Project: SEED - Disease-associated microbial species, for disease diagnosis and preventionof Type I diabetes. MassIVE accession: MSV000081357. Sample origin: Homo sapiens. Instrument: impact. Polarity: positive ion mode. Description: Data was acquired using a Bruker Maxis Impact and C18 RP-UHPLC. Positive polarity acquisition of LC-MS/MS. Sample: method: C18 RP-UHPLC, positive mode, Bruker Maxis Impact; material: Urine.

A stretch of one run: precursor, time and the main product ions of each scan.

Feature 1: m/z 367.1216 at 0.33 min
   Product m/z      Abundance
-----------------------------
      367.1220            100
      365.1059             26
      249.0297              3
      205.0631              3
      204.0538              3
      203.0531             36
      201.0545              2
      193.0037              3
      191.0356              4
      187.0579              5
      185.0423             10
      174.9912              2
      167.0247              2
      165.0443              2
      159.0275              3
      149.0148              2
      144.0673              2
      128.0719              2

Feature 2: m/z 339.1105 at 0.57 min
   Product m/z      Abundance
-----------------------------
      337.1831              7
      337.1040            100
      321.1083              6
      290.9023              7
      258.9653             12
      207.1110              4
      207.0290              4
      181.0473              6
      175.0854              5
      163.0752              9
      120.0807             12
      105.0335             13

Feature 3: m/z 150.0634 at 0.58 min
   Product m/z      Abundance
-----------------------------
      146.9984              6
      128.9858              6
      122.0161              5
      106.0368             10
      105.0344            100
       95.0847              5
       95.0499             19
       77.0395             16

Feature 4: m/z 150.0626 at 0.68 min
   Product m/z      Abundance
-----------------------------
      134.9416              6
      122.0205              5
      106.0704              5
      106.0381              9
      105.0348            100
       95.0492             39
       91.0533              7
       77.0392             28
       56.9673              7

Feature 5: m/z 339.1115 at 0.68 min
   Product m/z      Abundance
-----------------------------
      339.1097              8
      337.2076              6
      337.1047            100
      323.1569              4
      296.9167              5
      277.0639              4
      276.9094              5
      258.9644             13
      247.0763              4
      215.0594              4
      205.0406              6
      191.0616              6
      189.0524              4
      181.0486              4
      163.0764              7
      157.0852             10
      105.0333             14

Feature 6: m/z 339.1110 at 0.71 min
   Product m/z      Abundance
-----------------------------
      339.1093              7
      337.1049            100
      308.9093              4
      258.9642              7
      233.0792              5
      221.0368              5
      215.0260              8
      209.0748              5
      189.0430              6
      187.0252              5
      181.0434              4
      180.0827              4
      163.0757              5
      157.0836             16
      105.0350             12

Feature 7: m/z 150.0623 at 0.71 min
   Product m/z      Abundance
-----------------------------
      133.0889              5
      118.0650              6
      106.0375              6
      105.0348            100
       95.0480             22
       77.0393             23

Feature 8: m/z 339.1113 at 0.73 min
   Product m/z      Abundance
-----------------------------
      337.1043            100
      276.9707              5
      258.9670              5
      257.0329              5
      219.0565              8
      215.0251              5
      209.0764              5
      167.0724              4
      163.0748              6
      157.0836             14
      105.0347              9

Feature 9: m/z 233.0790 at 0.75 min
   Product m/z      Abundance
-----------------------------
      233.0752              6
      216.9401             11
      215.0236              7
      203.0606              5
      198.9308              6
      197.0126             10
      189.0446             12
      173.0810              5
      159.0322              7
      144.1035              6
      141.0192              5
      129.0768              5
      105.0349             10
       95.0507              5
       86.0964             25
       86.0322              5
       85.0281            100
       72.0771              5

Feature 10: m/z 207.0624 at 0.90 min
   Product m/z      Abundance
-----------------------------
      197.0147             17
      184.9705             14
      174.9852             55
      170.0587             24
      159.0916             17
      146.0605            100
      144.0801             33
      143.0731             57
      142.0664             19
      138.9653             13
      132.0818             29
      130.0655             26
      118.0648             97
      117.0564             17
      115.0543             21
      105.0349             18
       98.9871             15
       84.9606             24

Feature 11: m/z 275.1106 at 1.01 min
   Product m/z      Abundance
-----------------------------
      275.1123             18
      259.1155             12
      252.9612             30
      236.9514              5
      235.9537             11
      234.9521            100
      231.1168             10
      231.0869              5
      218.0808              9
      217.0741              5
      216.9430             11
      215.0209              6
      198.9304              8
      190.0872             11
      185.1101              9
      146.0592             12
      139.0372              6
      132.0449             16

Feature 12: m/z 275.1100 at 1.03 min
   Product m/z      Abundance
-----------------------------
      275.1112             19
      259.1149             11
      258.9640              5
      252.9627             37
      236.9528              5
      235.9485              8
      234.9521            100
      231.1151              6
      218.0800             12
      216.9418             15
      215.0215              5
      198.9332              8
      190.0864             13
      185.1076             11
      168.0777              4
      146.0594             11
      132.0448             15
       98.9757              5

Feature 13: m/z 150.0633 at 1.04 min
   Product m/z      Abundance
-----------------------------
      129.0204              5
      123.0433              5
      117.0181              6
      116.9894              4
      110.0333             10
      106.0374              7
      105.0348            100
       95.0490             21
       77.0369             15

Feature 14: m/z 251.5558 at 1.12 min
   Product m/z      Abundance
-----------------------------
      247.0496              9
      245.0384             11
      236.9510              7
      235.9525             10
      234.9517            100
      227.0217             12
      221.0120              7
      216.9410             20
      209.0145              8
      203.0571              9
      198.9256              8
      197.0121             10
      178.0868             17
      174.9881             10
      139.0384             22
      132.0813             15
      123.0440             15
      105.0712              7

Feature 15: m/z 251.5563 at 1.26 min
   Product m/z      Abundance
-----------------------------
      245.0355              7
      235.9543              8
      234.9522            100
      229.0388              6
      227.0204             10
      216.9414             14
      215.0190              8
      209.0106              5
      203.0615             10
      201.0049              5
      198.9315              9
      197.0122              5
      193.1321              5
      185.0474              6
      174.9848              9
      139.0388             27
      132.0821              5
      123.0440              5

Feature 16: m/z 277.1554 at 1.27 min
   Product m/z      Abundance
-----------------------------
      277.1562              7
      259.1146              8
      258.9612              5
      253.9610              6
      252.9634             41
      236.9505             10
      235.9514             10
      234.9521            100
      231.1141              6
      218.0813             44
      216.9422             18
      198.9318              8
      190.0874             39
      185.1088              5
      146.0608             31
      133.0470              5
      132.0448             48
      105.0344              5

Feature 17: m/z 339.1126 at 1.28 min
   Product m/z      Abundance
-----------------------------
      339.1100              4
      337.1059            100
      303.0115             13
      276.9783              4
      258.9637              5
      257.0300              5
      239.0191              8
      233.9699              5
      225.1108              4
      183.1031              7
      163.0760             10
      139.0388              7
      105.0340             14

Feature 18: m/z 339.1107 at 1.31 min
   Product m/z      Abundance
-----------------------------
      337.1051            100
      308.9067              7
      303.0128              5
      295.9215              4
      279.0524              5
      258.9604             10
      247.0529              4
      215.0236              8
      207.0650              5
      197.0094              4
      183.1022              4
      163.0750             12
      151.0884              5
      139.0415              7
      123.0397              4
      105.0320             10

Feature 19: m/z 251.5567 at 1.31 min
   Product m/z      Abundance
-----------------------------
      247.0481              6
      245.0347             10
      235.9530             12
      234.9524            100
      229.0385              6
      227.0244             13
      216.9406             20
      215.0224              8
      209.0125             10
      203.0601             11
      198.9300              8
      197.0090             10
      185.0479              7
      149.1078              7
      139.0403             27
      128.9852             10
      110.9763              8
      105.0326             10

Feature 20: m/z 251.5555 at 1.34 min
   Product m/z      Abundance
-----------------------------
      245.0347              7
      235.9521              8
      234.9518            100
      227.0226             18
      216.9409             17
      215.0238             10
      209.0165              9
      203.0588              7
      198.9320              8
      197.0130              7
      184.0053              8
      174.9842              7
      146.9977              8
      139.0390             28
      128.9854              8
      123.0436             12
      110.9747             12
      105.0323              6

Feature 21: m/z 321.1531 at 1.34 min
   Product m/z      Abundance
-----------------------------
      321.1490             24
      319.1432             11
      304.1479             13
      303.1420            100
      269.9177              5
      266.9531              7
      232.9274              4
      215.0233              4
      197.0139              6
      196.9809              5
      189.0450              4
      173.0173              5
      165.0055              4
      139.0390             15
      134.9968              6
      116.9885              4
      107.0482              4
      105.0387              5

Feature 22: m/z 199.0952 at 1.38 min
   Product m/z      Abundance
-----------------------------
      197.0110             10
      194.9921             24
      192.9874              8
      176.9812             59
      175.9808              7
      174.9846            100
      173.0205              5
      158.9704             26
      156.9730             21
      140.9622              8
      138.9650             13
      125.0020              7
      120.9530              6
      106.9921             14
      105.0428              8
       97.0090              6
       95.0467              7
       91.0532              6

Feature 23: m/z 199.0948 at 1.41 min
   Product m/z      Abundance
-----------------------------
      197.0132              7
      194.9926             27
      177.9794              5
      176.9815             45
      175.9741             10
      175.0275              6
      174.9830            100
      158.9704             20
      156.9733             25
      150.9556              7
      148.9641              5
      140.9592             13
      138.9640             14
      124.9998              8
      120.9534              6
      106.9928             12
      105.0415             11

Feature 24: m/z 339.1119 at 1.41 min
   Product m/z      Abundance
-----------------------------
      339.1104              5
      337.1058            100
      308.9095              5
      258.9651             13
      252.9130              4
      163.0735              5
      147.0444              4
      139.0380             12
      123.0453              4
      105.0348             12

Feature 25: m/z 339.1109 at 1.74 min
   Product m/z      Abundance
-----------------------------
      339.1107              8
      337.1055            100
      308.9125              6
      290.8987              6
      277.0306              4
      258.9663              6
      215.0235              6
      163.0747             10
      105.0331             11

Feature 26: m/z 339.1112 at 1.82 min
   Product m/z      Abundance
-----------------------------
      339.1141              6
      337.1052            100
      308.9063              7
      276.9765              6
      258.9662              8
      235.0482              5
      169.0491              4
      163.0755              9
      105.0332             10

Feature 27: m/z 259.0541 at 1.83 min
   Product m/z      Abundance
-----------------------------
      252.9610             34
      248.9380             18
      236.9517             15
      235.9520             13
      235.0487             26
      234.9505            100
      230.9292             17
      217.0399             57
      216.9401             26
      215.0207             14
      212.9187              9
      199.0280             27
      198.9996              7
      198.9302             13
      197.0158             11
      189.0448              7
      171.0333              8
      105.0341             10

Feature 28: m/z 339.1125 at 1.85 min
   Product m/z      Abundance
-----------------------------
      339.1132              8
      337.1056            100
      308.9048              5
      277.0403              5
      261.0345              7
      258.9641             15
      235.0491              5
      217.0375              4
      198.9940              5
      163.0753              5
      105.0335              9

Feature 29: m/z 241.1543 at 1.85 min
   Product m/z      Abundance
-----------------------------
      235.0491              7
      223.1460              9
      217.0386             38
      215.0857              5
      205.1319              7
      201.0437              8
      199.0273             16
      197.0108              4
      181.0185              8
      178.1421             15
      177.1391            100
      173.0500              6
      171.0319              7
      169.0513              5
      108.0659              4
      107.0487              5
      105.0338             27
      102.0921              6

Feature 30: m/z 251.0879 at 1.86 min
   Product m/z      Abundance
-----------------------------
      235.9549              6
      234.9521            100
      216.9417             14
      215.0241             10
      200.9464              6
      198.9304             13
      178.9999              6
      174.9867              4
      163.0285              5
      105.0316              5
       98.9747              5
